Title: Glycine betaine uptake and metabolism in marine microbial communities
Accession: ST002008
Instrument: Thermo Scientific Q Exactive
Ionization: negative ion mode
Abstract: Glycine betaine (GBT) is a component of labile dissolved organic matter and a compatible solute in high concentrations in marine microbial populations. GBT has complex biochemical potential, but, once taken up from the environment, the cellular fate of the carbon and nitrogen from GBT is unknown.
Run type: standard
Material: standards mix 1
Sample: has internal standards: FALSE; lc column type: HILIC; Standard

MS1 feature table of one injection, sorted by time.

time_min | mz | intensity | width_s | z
12.80 | 61.0166 | 9.1e5 | 19 | -
12.80 | 61.0270 | 3.3e5 | 30 | -
12.80 | 135.9441 | 1.4e5 | 22 | -
12.80 | 138.0187 | 1.2e5 | 10 | -
12.81 | 255.0323 | 3.5e5 | 12 | -
12.83 | 411.0653 | 3.2e5 | 9 | -
12.83 | 105.9348 | 1.5e5 | 110 | -
12.85 | 394.5508 | 1.4e5 | 9 | -
12.85 | 107.0239 | 1.4e5 | 6 | -
12.88 | 111.0553 | 2.2e5 | 10 | -
12.88 | 141.0004 | 1.3e5 | 6 | -
12.88 | 172.9572 | 1.1e5 | 21 | -
12.91 | 259.0226 | 8.6e5 | 12 | -
12.91 | 61.0368 | 1.3e5 | 9 | -
12.92 | 61.9986 | 1.9e5 | 8 | -
12.94 | 60.8695 | 7.4e5 | 10 | -
12.94 | 116.9333 | 1.2e5 | 7 | -
12.99 | 134.0350 | 2.9e5 | 14 | -
12.99 | 172.9762 | 1.5e5 | 28 | -
13.00 | 114.0185 | 1.6e5 | 14 | -
13.02 | 227.8564 | 1.8e5 | 11 | -
13.03 | 60.9571 | 2.3e5 | 14 | -
13.03 | 115.0390 | 1.2e5 | 35 | -
13.07 | 88.0028 | 1.5e5 | 15 | -
13.08 | 156.9423 | 1.8e5 | 32 | -
13.08 | 72.0079 | 1.4e5 | 6 | -
13.10 | 60.9564 | 2.9e5 | 10 | -
13.10 | 122.0349 | 2.7e5 | 8 | -
13.10 | 124.0506 | 1.9e5 | 12 | -
13.10 | 110.0348 | 1.7e5 | 12 | -
13.10 | 189.0774 | 1.7e5 | 12 | -
13.10 | 129.0911 | 1.4e5 | 36 | -
13.10 | 96.0080 | 1.1e5 | 7 | -
13.13 | 65.0133 | 6.8e5 | 4 | -
13.13 | 60.8695 | 6.5e5 | 16 | -
13.13 | 107.0240 | 1.5e5 | 8 | -
13.13 | 175.0617 | 1.4e5 | 7 | -
13.13 | 137.0347 | 7.7e4 | 7 | -
13.14 | 145.0510 | 4.7e5 | 10 | -
13.14 | 118.0400 | 2.0e5 | 6 | -
